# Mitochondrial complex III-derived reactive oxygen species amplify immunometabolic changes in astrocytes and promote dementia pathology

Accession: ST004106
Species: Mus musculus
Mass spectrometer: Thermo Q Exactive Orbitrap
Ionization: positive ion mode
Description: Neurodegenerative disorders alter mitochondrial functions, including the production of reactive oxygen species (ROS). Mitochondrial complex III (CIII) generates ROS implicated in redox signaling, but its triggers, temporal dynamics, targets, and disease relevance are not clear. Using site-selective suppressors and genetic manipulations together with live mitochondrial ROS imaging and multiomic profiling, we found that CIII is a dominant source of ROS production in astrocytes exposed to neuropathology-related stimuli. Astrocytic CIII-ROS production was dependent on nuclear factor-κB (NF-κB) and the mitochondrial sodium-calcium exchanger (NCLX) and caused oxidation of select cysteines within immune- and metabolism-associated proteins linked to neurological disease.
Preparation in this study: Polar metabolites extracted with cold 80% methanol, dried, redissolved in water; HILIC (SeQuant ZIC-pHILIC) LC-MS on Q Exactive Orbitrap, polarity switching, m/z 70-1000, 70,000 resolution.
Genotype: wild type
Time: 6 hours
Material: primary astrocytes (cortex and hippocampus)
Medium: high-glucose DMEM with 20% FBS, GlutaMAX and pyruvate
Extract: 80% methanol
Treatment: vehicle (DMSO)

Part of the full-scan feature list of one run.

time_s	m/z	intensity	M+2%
727	395.108	1.8e5	-
727	262.103	1.8e5	-
727	564.097	1.2e5	-
727	325.101	6.1e4	-
727	434.110	4.9e4	-
727	445.047	4.4e4	-
727	409.026	4.0e4	-
727	293.049	4.0e4	-
727	140.082	3.8e4	-
728	213.040	2.3e5	-
728	468.181	2.2e5	-
728	491.031	1.8e5	20
728	290.020	1.8e5	-
728	450.018	1.3e5	-
728	275.038	1.2e5	-
728	519.126	1.1e5	-
728	237.996	1.0e5	-
728	195.016	9.3e4	-
728	207.081	8.7e4	-
728	656.095	6.1e4	-
728	249.998	5.2e4	-
728	160.097	4.9e4	-
728	427.036	4.7e4	-
728	535.094	4.3e4	-
728	548.258	4.2e4	-
728	848.162	4.0e4	-
728	661.049	3.8e4	-
729	316.065	1.8e5	-
729	510.026	1.5e5	-
729	112.050	1.1e5	-
729	826.188	9.5e4	-
729	325.042	7.3e4	-
729	217.081	7.1e4	-
729	172.096	5.5e4	-
731	183.061	3.3e5	-
731	212.051	1.1e5	-
731	263.087	7.9e4	-
731	520.253	7.0e4	-
731	452.132	6.6e4	-
731	520.200	4.9e4	-
731	863.081	4.1e4	-
732	208.075	3.1e5	-
732	819.123	3.0e5	-
732	841.102	1.3e5	-
732	293.181	1.0e5	-
732	217.129	9.0e4	-
732	237.196	8.7e4	-
732	616.044	7.6e4	-
732	84.291	4.6e4	-
732	319.149	4.0e4	-
733	263.123	2.8e5	-
733	306.118	2.6e5	-
733	441.144	1.4e5	-
733	637.135	8.3e4	-
733	173.139	7.6e4	-
733	227.060	7.1e4	-
733	415.148	6.7e4	-
733	224.087	6.5e4	-
733	118.082	6.2e4	-
734	271.035	8.3e4	-
734	314.084	6.6e4	-
734	202.056	5.6e4	-
734	471.218	5.6e4	-
734	142.034	5.3e4	-
734	319.160	5.1e4	-
734	152.082	4.1e4	-
734	191.110	4.0e4	-
734	85.076	3.9e4	-
735	381.149	3.8e5	-
735	405.008	2.6e5	-
735	749.106	1.0e5	-
735	413.121	9.3e4	-
735	652.051	8.9e4	-
735	331.146	7.0e4	-
735	255.097	5.3e4	-
735	178.109	4.7e4	-
735	294.154	4.6e4	-
735	771.087	3.9e4	-
737	422.035	3.7e5	-
737	293.097	2.7e5	-
737	296.097	1.5e5	-
737	203.048	1.2e5	-
737	234.097	1.1e5	-
737	278.086	8.8e4	-
737	195.088	7.0e4	-
737	229.227	6.5e4	-
738	706.064	4.0e5	-
738	338.075	3.1e5	-
738	221.076	2.4e5	-
738	262.091	9.6e4	-
738	262.038	8.6e4	-
738	241.048	8.0e4	-
738	457.925	6.9e4	-
738	499.115	6.5e4	-
738	291.118	6.5e4	-
738	188.091	5.4e4	-
738	176.055	5.2e4	-
738	178.122	4.2e4	-
739	335.073	4.1e5	-
739	304.078	2.6e5	-
739	171.005	1.9e5	-
739	127.039	1.8e5	-
739	96.044	1.8e5	-
739	244.033	1.8e5	-
739	222.001	1.5e5	-
739	248.086	1.0e5	-
739	184.048	9.8e4	-
739	529.918	9.2e4	-
739	140.070	7.3e4	-
739	247.047	6.8e4	-
739	210.133	6.6e4	-
739	156.065	6.0e4	-
739	206.066	5.5e4	-
739	151.086	5.4e4	-
739	175.071	5.0e4	-
739	730.009	5.0e4	-
739	205.004	4.9e4	-
739	248.052	4.0e4	-
739	487.115	3.8e4	-
740	292.102	4.9e5	-
740	203.006	4.0e5	-
740	274.091	3.7e5	-
740	459.902	3.0e5	-
740	173.021	2.7e5	-
740	194.032	2.3e5	-
740	340.080	2.0e5	-
740	349.053	2.0e5	-
740	231.026	1.5e5	-
740	137.046	1.5e5	-
740	264.039	1.3e5	-
740	156.042	1.3e5	-
740	645.958	1.3e5	-
740	146.044	1.2e5	-
740	182.081	1.2e5	-
740	385.127	1.0e5	-
740	133.080	9.9e4	-
740	256.927	9.4e4	-
740	259.956	9.2e4	-
740	250.047	7.9e4	-
740	221.017	6.1e4	-
740	135.048	5.9e4	-
740	392.287	5.4e4	-
740	185.165	5.0e4	-
740	160.060	4.8e4	-
740	264.107	4.4e4	-
740	150.055	3.9e4	-
742	613.158	3.3e5	-
742	178.071	1.9e5	-
742	316.906	1.7e5	-
742	282.118	1.5e5	-
742	302.980	1.1e5	-
742	389.131	9.4e4	-
742	364.064	5.5e4	-
742	167.081	4.6e4	-
742	366.096	4.2e4	-
743	447.067	3.2e5	-
743	392.914	2.9e5	-
743	399.903	2.3e5	-
743	409.941	2.2e5	-
743	703.870	9.6e4	-
743	512.860	7.8e4	-
743	341.002	6.8e4	-
743	277.967	5.8e4	-
743	271.105	5.4e4	-
743	97.028	4.8e4	-
743	202.107	4.6e4	-
743	307.082	4.4e4	-
743	402.904	3.8e4	-
744	294.937	2.6e5	-
744	507.917	2.0e5	-
744	634.782	1.5e5	-
744	605.894	1.5e5	-
744	490.891	1.4e5	-
744	588.867	9.9e4	-
744	434.886	9.5e4	-
744	192.022	8.8e4	-
744	801.847	8.6e4	-
744	322.992	7.3e4	-
744	181.037	7.2e4	-
744	417.926	7.0e4	-
744	393.149	6.1e4	-
744	435.891	5.2e4	-
744	686.844	4.8e4	-
744	204.007	4.5e4	-
745	573.819	2.8e5	-
745	311.964	2.0e5	-
745	213.987	1.8e5	-
745	301.984	9.4e4	-
745	475.842	6.7e4	-
745	218.929	6.4e4	-
745	318.883	5.9e4	-
745	497.866	4.4e4	-
745	120.081	4.3e4	-
746	191.066	4.2e5	-
746	899.823	7.1e4	-
746	536.806	6.4e4	-
746	138.066	3.7e4	-
747	636.758	1.1e5	-
747	102.037	4.9e4	-
749	100.021	1.4e5	-
749	193.032	1.2e5	-
749	418.856	9.6e4	-
749	794.701	5.1e4	-
749	170.011	3.9e4	-
750	233.058	1.9e5	-
750	476.826	1.7e5	-
750	395.876	1.4e5	-
750	150.039	1.3e5	-
750	396.860	9.9e4	-
750	320.934	5.6e4	-
750	213.015	5.5e4	-
750	196.036	4.7e4	-
750	619.802	4.7e4	-
750	252.053	4.0e4	-
751	353.920	4.2e5	-
751	653.785	2.7e5	-
751	556.792	2.2e5	-
751	192.023	1.5e5	-
751	418.864	1.2e5	-
751	192.025	1.1e5	-
751	191.074	8.3e4	-
751	192.044	6.1e4	-
751	520.846	5.6e4	-
751	811.728	5.1e4	-
751	338.890	5.0e4	-
751	127.050	4.4e4	-
751	616.759	4.2e4	-
752	124.039	1.9e5	-
752	658.740	1.5e5	-
752	435.883	4.2e4	-
754	155.010	1.6e5	-
754	242.641	1.5e5	-
754	337.892	7.9e4	-
754	112.039	3.7e4	-
755	620.799	1.7e5	-
755	531.863	1.2e5	-
755	493.853	7.4e4	-
755	200.031	6.8e4	-
755	205.118	5.2e4	-
756	260.052	2.8e5	-
756	514.836	1.4e5	-
756	139.988	9.1e4	-
756	116.143	8.2e4	-
756	454.815	7.3e4	-
756	161.992	4.6e4	-
757	139.050	6.3e4	-
757	642.780	5.9e4	-
757	183.010	4.9e4	-
757	480.936	4.7e4	-
757	140.034	4.1e4	-
758	145.049	2.0e5	-
758	278.063	1.4e5	-
758	110.060	9.3e4	-
758	207.005	6.0e4	-
758	284.052	5.8e4	-
758	382.959	4.8e4	-
758	629.839	4.6e4	-
758	154.049	4.3e4	-
760	181.014	1.1e5	-
760	637.825	9.1e4	-
760	109.028	6.3e4	-
760	333.085	5.7e4	-
760	206.066	5.2e4	-
761	120.966	6.0e4	-
761	118.082	5.3e4	-
761	149.071	5.2e4	-
761	225.015	4.0e4	-
762	175.144	2.6e5	-
762	218.942	6.8e4	-
762	193.002	5.2e4	-
762	155.081	5.0e4	-
762	422.881	4.5e4	-
763	993.906	8.6e4	-
763	478.959	3.9e4	-
764	306.118	4.4e5	-
764	562.154	1.4e5	-
764	654.767	1.1e5	-
764	993.304	8.2e4	-
764	323.077	7.3e4	-
764	305.134	4.9e4	-
764	706.981	4.7e4	-
766	261.036	3.3e5	-
766	152.070	6.4e4	-
766	145.097	6.0e4	-
766	288.107	4.0e4	-
767	283.018	2.2e5	-
767	367.134	1.9e5	-
767	313.111	1.1e5	-
767	290.145	5.8e4	-
767	284.087	4.8e4	-
767	993.105	4.7e4	-
767	262.139	4.6e4	-
768	243.074	4.5e5	-
768	540.833	1.4e5	-
769	539.836	4.4e4	-
769	164.008	3.9e4	-
769	289.114	3.8e4	-
771	578.774	1.2e5	-
771	993.705	1.1e5	-
771	656.764	7.8e4	-
771	219.005	5.4e4	-
772	183.974	1.3e5	-
772	554.816	8.1e4	-
772	498.808	6.2e4	-
772	118.082	5.7e4	-
772	557.859	5.2e4	-
772	397.144	4.8e4	-
772	676.751	4.5e4	-
773	460.823	2.2e5	-
773	358.875	2.2e5	-
773	265.055	5.5e4	-
773	237.015	5.2e4	-
774	436.865	3.8e5	-
774	142.948	3.6e5	-
774	416.871	1.0e5	-
774	313.029	9.6e4	-
774	380.111	8.1e4	-
774	458.848	7.1e4	-
774	338.900	6.7e4	-
774	158.922	5.4e4	-
776	273.036	2.9e5	-
776	240.924	1.7e5	-
776	250.037	1.0e5	-
776	456.839	9.5e4	-
776	291.047	9.5e4	-
776	994.106	5.8e4	-
776	207.081	4.7e4	-
777	262.906	7.5e4	-
777	394.091	4.4e4	-
777	534.828	4.1e4	-
777	194.138	3.9e4	-
778	379.915	1.7e5	-
778	427.094	9.7e4	-
778	330.072	6.9e4	-
778	437.866	6.0e4	-
778	118.082	5.7e4	-
778	268.048	5.3e4	-
778	118.082	4.4e4	-
778	460.866	4.0e4	-
778	452.839	3.8e4	-
779	380.857	6.7e4	-
779	562.815	4.7e4	-
779	536.820	4.5e4	-
781	332.094	1.8e5	-
781	88.039	1.4e5	-
781	503.891	9.3e4	-
781	525.873	5.0e4	-
781	423.925	4.3e4	-
781	229.980	4.1e4	-
782	207.998	3.4e5	-
782	993.505	1.0e5	-
782	274.091	8.7e4	-
782	501.915	4.3e4	-
783	403.938	5.6e4	-
784	198.027	2.8e5	-
784	278.086	7.4e4	-
784	220.009	3.8e4	-
786	272.052	9.0e4	-
786	296.001	7.9e4	-
786	419.176	6.8e4	-
786	195.122	4.8e4	-
786	239.051	4.2e4	-
787	210.100	9.4e4	-
787	176.139	6.4e4	-
788	845.870	8.9e4	-
788	921.877	6.8e4	-
788	943.859	6.2e4	-
788	303.047	5.4e4	-
788	258.045	5.2e4	-
788	769.886	4.2e4	-
788	255.097	4.1e4	-
789	747.907	2.5e5	21
789	823.901	2.2e5	19
789	353.118	1.2e5	-
789	351.068	5.5e4	-
789	170.092	4.8e4	-
789	663.992	4.3e4	-
789	80.657	4.3e4	-
789	847.867	3.9e4	-
790	164.067	6.7e4	-
790	453.182	4.9e4	-
790	259.113	4.6e4	-
790	174.076	3.9e4	-
792	326.107	2.1e5	-
792	207.081	8.3e4	-
792	333.057	8.2e4	-
792	362.155	7.2e4	-
792	228.232	4.1e4	-
792	630.950	3.8e4	-
793	649.929	9.8e4	-
793	644.974	4.1e4	-
793	321.128	4.0e4	-
793	710.220	4.0e4	-
794	470.143	1.5e5	-
794	301.152	1.1e5	-
794	710.076	9.6e4	-
794	709.934	7.0e4	-
794	184.061	5.2e4	-
794	97.027	4.6e4	-
795	194.084	4.1e5	-
